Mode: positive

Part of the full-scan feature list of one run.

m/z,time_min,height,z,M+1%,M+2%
100.054,10.08,7.9e0,-,-,-
128.953,10.10,1.5e1,-,-,-
118.965,10.10,1.1e1,-,-,-
391.285,10.10,1.1e1,-,-,-
133.930,10.10,1.0e1,-,-,-
116.971,10.12,1.8e1,-,-,-
113.940,10.12,1.3e1,-,-,-
128.033,10.12,7.1e0,-,-,-
105.962,10.12,6.1e0,-,-,-
110.980,10.13,2.2e1,-,-,-
162.993,10.13,1.0e1,-,-,-
124.963,10.15,1.8e1,-,-,-
133.981,10.15,1.4e1,-,-,-
153.132,10.15,1.3e1,-,-,-
283.855,10.15,1.2e1,-,-,-
100.415,10.15,7.9e0,-,-,-
338.847,10.15,6.1e0,-,-,-
158.001,10.17,2.6e1,-,-,-
147.937,10.17,1.3e1,-,-,-
272.878,10.17,1.3e1,-,-,-
332.847,10.17,9.7e0,-,-,-
181.929,10.19,2.2e1,-,-,-
291.888,10.19,2.0e1,-,-,-
114.019,10.19,1.3e1,-,-,-
112.957,10.19,9.1e0,-,-,-
130.970,10.19,8.8e0,-,-,-
102.094,10.19,8.1e0,-,-,-
110.018,10.19,7.1e0,-,-,-
113.522,10.19,5.1e0,-,-,-
161.975,10.20,1.6e1,-,-,-
100.872,10.20,7.6e0,-,-,-
100.659,10.20,7.1e0,-,-,-
135.118,10.22,2.8e1,-,-,-
187.930,10.22,2.8e1,-,-,-
223.993,10.22,1.6e1,-,-,-
189.927,10.22,1.4e1,-,-,-
101.069,10.22,8.2e0,-,-,-
301.867,10.25,1.3e1,-,-,-
252.856,10.25,1.2e1,-,-,-
109.516,10.25,7.1e0,-,-,-
250.867,10.27,1.8e1,-,-,-
287.857,10.27,1.2e1,-,-,-
103.960,10.27,9.1e0,-,-,-
102.959,10.29,1.4e1,-,-,-
188.982,10.29,7.7e0,-,-,-
142.990,10.30,2.8e1,-,-,-
126.970,10.30,1.2e1,-,-,-
253.873,10.30,8.1e0,-,-,-
101.626,10.30,4.1e0,-,-,-
184.924,10.32,2.9e1,-,-,-
181.927,10.32,2.0e1,-,-,-
429.196,10.32,1.5e1,-,-,-
109.969,10.32,1.5e1,-,-,-
130.007,10.32,1.0e1,-,-,-
102.509,10.34,2.6e1,-,-,-
482.838,10.34,9.8e0,-,-,-
267.903,10.36,2.0e1,-,-,-
102.130,10.36,1.1e1,-,-,-
135.972,10.36,1.1e1,-,-,-
179.071,10.36,6.1e0,-,-,-
171.152,10.36,5.1e0,-,-,-
114.962,10.37,2.2e1,-,-,-
101.073,10.37,1.6e1,-,-,-
101.140,10.37,5.1e0,-,-,-
152.976,10.37,4.1e0,-,-,-
103.078,10.37,4.1e0,-,-,-
133.975,10.39,1.9e1,-,-,-
252.865,10.39,1.3e1,-,-,-
190.919,10.39,7.1e0,-,-,-
100.813,10.39,6.1e0,-,-,-
102.957,10.41,1.0e1,-,-,-
100.370,10.41,8.2e0,-,-,-
155.971,10.42,1.3e1,-,-,-
146.959,10.42,8.1e0,-,-,-
135.929,10.42,4.1e0,-,-,-
156.995,10.44,1.6e1,-,-,-
126.966,10.46,2.0e1,-,-,-
298.865,10.46,1.2e1,-,-,-
119.015,10.46,4.1e0,-,-,-
108.964,10.47,1.9e1,-,-,-
124.965,10.47,1.6e1,-,-,-
313.906,10.47,1.5e1,-,-,-
301.866,10.47,1.2e1,-,-,-
128.033,10.47,5.1e0,-,-,-
224.991,10.47,3.0e0,-,-,-
189.932,10.49,1.8e1,-,-,-
382.322,10.49,9.1e0,-,-,-
199.923,10.49,4.1e0,-,-,-
108.518,10.51,1.5e1,-,-,-
128.957,10.53,1.4e1,-,-,-
130.011,10.53,9.1e0,-,-,-
116.974,10.54,1.3e1,-,-,-
287.853,10.54,1.3e1,-,-,-
267.903,10.56,2.1e1,-,-,-
272.889,10.56,1.2e1,-,-,-
245.887,10.56,1.0e1,-,-,-
285.908,10.56,5.9e0,-,-,-
314.913,10.56,5.1e0,-,-,-
144.972,10.58,1.9e1,-,-,-
108.966,10.58,1.7e1,-,-,-
